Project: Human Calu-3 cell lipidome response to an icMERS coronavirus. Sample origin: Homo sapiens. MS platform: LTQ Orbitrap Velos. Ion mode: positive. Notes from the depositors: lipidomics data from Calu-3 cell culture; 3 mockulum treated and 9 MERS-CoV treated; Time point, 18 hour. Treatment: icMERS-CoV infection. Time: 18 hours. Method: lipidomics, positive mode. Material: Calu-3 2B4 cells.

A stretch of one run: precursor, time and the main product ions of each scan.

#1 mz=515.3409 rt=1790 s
	459.3618;100
	441.4447;21
	497.4285;18
	455.3029;3

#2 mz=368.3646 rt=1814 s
	340.3753;100
	350.3961;41
	351.4080;6
	295.3617;5
	308.2834;3
	312.2024;3
	327.0894;3
	323.3750;2
	326.3558;2
	332.3594;2
	281.1357;2
	324.3688;2

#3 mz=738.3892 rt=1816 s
	738.3894;100
	695.3489;79
	548.2457;13
	329.2395;10
	533.2487;8
	532.2382;7
	229.0992;7
	610.1144;5
	524.1940;5
	345.3649;4
	481.8961;4
	344.2233;4
	141.9071;4
	507.0136;4

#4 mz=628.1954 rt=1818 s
	371.1888;100
	341.3240;64
	445.0176;62
	223.0513;54
	593.2260;43
	611.5048;40
	286.2476;33
	610.6944;33
	355.1079;19
	342.2919;17
	568.3622;17
	541.8047;14
	580.7354;14
	440.8003;14

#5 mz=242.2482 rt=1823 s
	225.1387;100
	224.1630;81
	183.1284;23
	102.0770;21
	182.0398;20
	184.9136;17
	197.1204;16
	130.1219;15
	168.9500;14
	112.9837;13
	207.1575;12
	127.0923;11
	226.2008;11
	88.1043;11

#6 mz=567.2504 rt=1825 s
	284.2673;100
	549.5153;20
	550.4334;15
	509.0995;4
	548.4567;3
	507.4584;3
	311.3567;2
	312.3428;2

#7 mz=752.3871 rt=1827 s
	562.3143;100
	530.2994;86
	709.4769;17
	694.7969;16
	563.3740;15
	695.5956;13
	477.3734;10
	734.6982;8
	546.3440;8
	737.5590;7
	696.5576;5
	693.9371;5
	392.3942;4
	548.2750;4

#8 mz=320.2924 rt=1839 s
	302.2622;100
	303.1813;83
	274.1394;22
	285.2175;20
	137.0353;16
	179.1650;15
	239.1954;13
	276.2443;13
	180.0232;13
	298.7920;12
	257.1508;12
	234.7761;12
	176.1287;11
	260.9890;11

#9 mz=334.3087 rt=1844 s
	316.3358;100
	317.3575;93
	208.2145;28
	165.0917;26
	264.2656;23
	226.1789;16
	137.1030;16
	150.1315;15
	217.2288;14
	278.2642;14
	163.1971;13
	219.1941;10
	238.2343;10
	97.1085;10

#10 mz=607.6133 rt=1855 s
	323.1775;100
	310.2684;33
	298.2586;30
	341.1838;9
	589.5323;5
	324.1588;3
	549.5337;3
	590.5999;2
	551.4095;2

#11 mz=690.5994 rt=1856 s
	690.5909;100
	672.6339;84
	673.5471;57
	184.0624;48
	630.6266;41
	549.6083;32
	634.1965;30
	406.2125;30
	632.5133;21
	385.2134;21
	560.5675;16
	629.5405;14
	631.4054;14
	569.0598;13

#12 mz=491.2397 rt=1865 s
	473.3494;100
	435.4475;52
	431.4119;22
	489.2931;20
	474.3389;18
	206.9890;12
	164.9125;11
	403.3740;10
	379.3127;9
	482.9716;6
	455.4796;6
	389.4169;5
	365.2828;5
	481.4672;5

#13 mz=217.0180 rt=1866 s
	199.0797;100
	173.1666;92
	157.1099;89
	155.0132;71
	175.1443;24
	129.0166;16
	156.1155;11
	135.1390;6
	200.1066;6
	115.1496;4
	111.0490;4
	129.9919;3
	182.0908;3
	189.2338;2

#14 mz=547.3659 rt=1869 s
	529.5197;100
	530.4688;73
	487.5185;40
	489.4330;27
	511.7882;23
	241.0676;21
	473.2910;18
	305.2772;18
	539.3140;16
	505.4279;15
	528.6298;13
	503.3929;12
	423.4723;11
	525.5398;10

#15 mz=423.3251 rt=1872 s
	405.3772;100
	406.2789;18
	363.3533;16
	382.2293;12
	319.3764;6
	387.4005;6
	367.1480;6
	393.4106;4
	253.1346;4
	349.2545;4
	377.3926;3
	353.2550;3
	127.0387;3
	381.4012;3

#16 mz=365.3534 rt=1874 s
	347.2874;100
	329.3016;31
	348.3385;22
	277.2152;19
	338.4212;14
	289.2569;12
	305.3454;12
	163.1399;9
	189.1350;9
	206.8248;9
	177.1212;8
	109.0567;7
	290.2358;7
	123.0487;7

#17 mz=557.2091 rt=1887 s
	540.0993;100
	183.1312;13
	340.0104;12
	538.5796;6
	472.0334;2

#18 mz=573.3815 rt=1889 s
	555.5781;100
	556.4312;52
	564.8773;35
	513.4498;24
	515.5966;22
	554.9127;20
	529.4617;20
	488.2701;19
	538.5050;16
	489.3286;15
	269.2289;13
	557.4681;12
	287.2795;10
	199.1174;10

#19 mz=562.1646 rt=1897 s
	517.5309;100
	361.3426;88
	516.5471;66
	544.6157;40
	543.5704;23
	477.2255;22
	362.4140;21
	501.5878;18
	503.4581;14
	545.5058;12
	515.4401;12
	502.5558;10
	526.4535;9
	418.4661;7

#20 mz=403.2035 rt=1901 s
	347.1540;100
	385.4443;17
	348.1579;10
	329.2433;5
	386.4231;3
	277.2555;2
	345.3887;2
	384.7786;2

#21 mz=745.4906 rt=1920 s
	219.1745;100
	184.0735;71
	745.4849;25
	193.1026;18
	117.0697;10
	647.1675;7
	705.6051;7
	463.2187;7
	214.2316;7
	136.8428;6
	248.1398;6
	575.3044;6
	539.7964;6
	683.9806;6

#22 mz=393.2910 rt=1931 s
	281.1761;100
	149.9295;67
	148.9677;62
	375.3461;57
	280.1538;51
	150.9493;35
	376.3865;28
	113.0932;25
	335.3013;25
	279.1698;14
	168.0203;14
	263.1133;13
	71.0206;10
	167.0059;9

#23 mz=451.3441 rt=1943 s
	433.4396;100
	391.4391;17
	415.4138;16
	434.3498;14
	393.4061;10
	377.4398;8
	366.0269;8
	329.3446;7
	151.1198;7
	326.2615;6
	321.3334;6
	369.3070;6
	409.2216;5
	267.2278;5

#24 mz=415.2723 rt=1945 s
	415.2729;100
	302.1450;85
	301.1415;36
	303.1475;23
	189.0163;20
	190.0195;10
	171.0056;9
	172.0090;5

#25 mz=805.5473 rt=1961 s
	606.6423;100
	414.2684;69
	415.3685;42
	413.3071;40
	605.6586;13
	620.6773;12
	719.6346;6
	787.6237;6
	721.0773;3
	746.6202;3
	745.7498;2

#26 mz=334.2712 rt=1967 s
	334.2750;100
	128.9537;12
	115.8656;7
	135.0803;7
	164.9176;7
	123.1175;6
	285.7686;6
	306.1850;6
	216.9933;6
	137.9289;6

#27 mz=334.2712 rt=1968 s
	316.3242;100
	317.2308;71
	236.2139;38
	250.1605;32
	290.9851;27
	190.2175;25
	306.2866;19
	149.0126;19
	292.3352;18
	208.1784;17
	125.1695;17
	169.0388;15
	217.1760;15
	259.1357;13

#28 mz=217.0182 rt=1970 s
	173.0818;100
	199.2298;91
	155.0903;61
	157.0465;45
	111.0932;18
	158.0170;14
	133.0762;10
	175.1364;9
	114.0822;8
	83.0746;6
	161.1806;6
	69.0753;5
	129.0644;4
	153.0576;3

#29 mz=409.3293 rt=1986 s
	391.3922;100
	353.3821;20
	337.3692;14
	123.1511;11
	392.4644;11
	297.2200;9
	373.4180;8
	374.4182;8
	351.3616;8
	352.7018;8
	125.0742;7
	350.2647;6
	348.9585;5
	291.3069;5

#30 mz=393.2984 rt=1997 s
	375.3696;100
	376.2825;47
	281.1602;45
	335.3667;41
	151.0492;19
	280.2495;15
	150.0422;14
	337.2289;11
	148.9557;11
	357.4005;9
	333.4054;9
	349.3909;7
	123.0160;7
	263.2329;7
